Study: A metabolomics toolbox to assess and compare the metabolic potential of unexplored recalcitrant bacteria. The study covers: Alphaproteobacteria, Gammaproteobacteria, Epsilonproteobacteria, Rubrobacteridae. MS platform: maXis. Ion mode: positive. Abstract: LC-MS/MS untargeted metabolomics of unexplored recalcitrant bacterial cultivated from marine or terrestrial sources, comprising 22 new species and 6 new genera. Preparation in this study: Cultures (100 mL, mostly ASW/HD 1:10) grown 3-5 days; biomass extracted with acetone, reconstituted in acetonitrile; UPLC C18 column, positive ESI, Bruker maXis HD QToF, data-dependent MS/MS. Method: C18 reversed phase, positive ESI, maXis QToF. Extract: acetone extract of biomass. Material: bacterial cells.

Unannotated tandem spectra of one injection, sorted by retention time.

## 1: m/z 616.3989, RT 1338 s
#m/e	Relative intensity
614.901	5
615.399	5
616.397	100

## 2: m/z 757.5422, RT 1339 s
#m/e	Relative intensity
756.529	10
757.031	7
757.486	3
757.543	100

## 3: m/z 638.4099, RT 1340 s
#m/e	Relative intensity
635.921	14
636.417	24
638.410	100

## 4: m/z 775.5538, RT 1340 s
#m/e	Relative intensity
773.500	3
775.554	100

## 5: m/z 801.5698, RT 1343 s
#m/e	Relative intensity
801.569	100

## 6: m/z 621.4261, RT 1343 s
#m/e	Relative intensity
619.412	9
619.438	15
619.912	5
621.426	100

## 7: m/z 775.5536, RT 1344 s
#m/e	Relative intensity
773.496	1
775.553	100

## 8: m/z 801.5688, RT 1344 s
#m/e	Relative intensity
801.569	100

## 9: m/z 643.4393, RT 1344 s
#m/e	Relative intensity
640.913	2
641.392	2
641.424	7
641.925	5
643.438	100

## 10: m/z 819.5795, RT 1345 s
#m/e	Relative intensity
817.535	1
819.579	100

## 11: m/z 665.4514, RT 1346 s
#m/e	Relative intensity
633.423	2
662.929	2
663.439	7
663.937	6
665.451	100

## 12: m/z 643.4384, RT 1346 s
#m/e	Relative intensity
233.076	3
641.424	7
641.925	10
643.437	100

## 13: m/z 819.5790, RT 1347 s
#m/e	Relative intensity
507.278	1
819.580	100

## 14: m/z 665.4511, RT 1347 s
#m/e	Relative intensity
633.421	2
662.928	2
663.437	8
663.464	8
663.940	6
665.452	100

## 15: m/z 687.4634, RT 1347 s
#m/e	Relative intensity
619.410	3
621.417	2
654.434	2
655.433	3
684.946	3
685.449	9
685.951	6
687.465	100

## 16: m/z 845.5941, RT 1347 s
#m/e	Relative intensity
643.430	5
775.555	3
845.596	100

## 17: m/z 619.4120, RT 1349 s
#m/e	Relative intensity
211.094	3
467.292	6
617.398	4
619.412	100

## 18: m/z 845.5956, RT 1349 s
#m/e	Relative intensity
643.430	3
845.596	100

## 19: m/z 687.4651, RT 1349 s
#m/e	Relative intensity
309.961	3
619.412	8
620.415	3
621.415	4
685.448	8
685.951	7
687.465	100

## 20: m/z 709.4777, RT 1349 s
#m/e	Relative intensity
233.077	7
642.502	3
643.431	9
677.452	3
677.951	3
706.955	3
707.461	10
707.962	8
709.477	100

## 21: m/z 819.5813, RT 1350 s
#m/e	Relative intensity
507.278	1
819.581	100

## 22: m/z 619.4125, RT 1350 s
#m/e	Relative intensity
618.404	4
619.412	100
619.912	8

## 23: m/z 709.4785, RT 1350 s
#m/e	Relative intensity
233.075	4
642.506	5
643.432	6
707.462	11
707.964	8
709.477	100

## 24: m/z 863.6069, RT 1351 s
#m/e	Relative intensity
861.568	3
863.605	100

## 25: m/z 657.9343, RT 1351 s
#m/e	Relative intensity
571.362	5
571.862	3
655.440	20
655.940	17
656.392	5
657.933	100

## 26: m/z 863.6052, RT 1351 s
#m/e	Relative intensity
551.300	1
861.549	1
863.606	100

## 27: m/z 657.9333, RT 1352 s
#m/e	Relative intensity
571.363	5
655.439	21
655.940	19
656.392	7
657.933	100

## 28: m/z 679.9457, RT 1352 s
#m/e	Relative intensity
593.376	3
593.879	2
608.875	3
677.453	17
677.953	11
679.948	100

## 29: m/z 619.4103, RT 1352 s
#m/e	Relative intensity
618.402	11
618.912	5
619.412	100

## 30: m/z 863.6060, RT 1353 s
#m/e	Relative intensity
551.303	1
863.605	100

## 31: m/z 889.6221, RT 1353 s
#m/e	Relative intensity
226.951	4
819.581	3
887.632	4
889.622	100

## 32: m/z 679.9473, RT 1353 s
#m/e	Relative intensity
593.377	5
593.878	3
677.451	15
677.955	12
679.947	100

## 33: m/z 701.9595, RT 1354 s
#m/e	Relative intensity
90.977	11
226.952	10
362.927	8
430.916	3
635.426	6
699.463	11
699.967	15
701.960	100

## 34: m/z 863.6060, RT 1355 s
#m/e	Relative intensity
551.302	1
863.606	100

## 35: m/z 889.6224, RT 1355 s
#m/e	Relative intensity
226.953	5
887.633	6
889.622	100

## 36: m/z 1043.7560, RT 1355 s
#m/e	Relative intensity
90.976	3
226.952	5
1041.741	23
1043.756	100

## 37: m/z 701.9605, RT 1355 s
#m/e	Relative intensity
90.977	6
226.952	10
362.926	6
430.915	3
615.390	5
615.891	4
635.427	4
699.465	11
699.967	12
701.961	100

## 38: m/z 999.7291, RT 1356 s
#m/e	Relative intensity
863.603	6
864.609	4
997.713	29
999.729	100

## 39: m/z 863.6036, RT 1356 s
#m/e	Relative intensity
551.304	1
863.605	100

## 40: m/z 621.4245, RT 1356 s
#m/e	Relative intensity
524.442	3
619.412	22
619.438	15
619.912	9
621.425	100
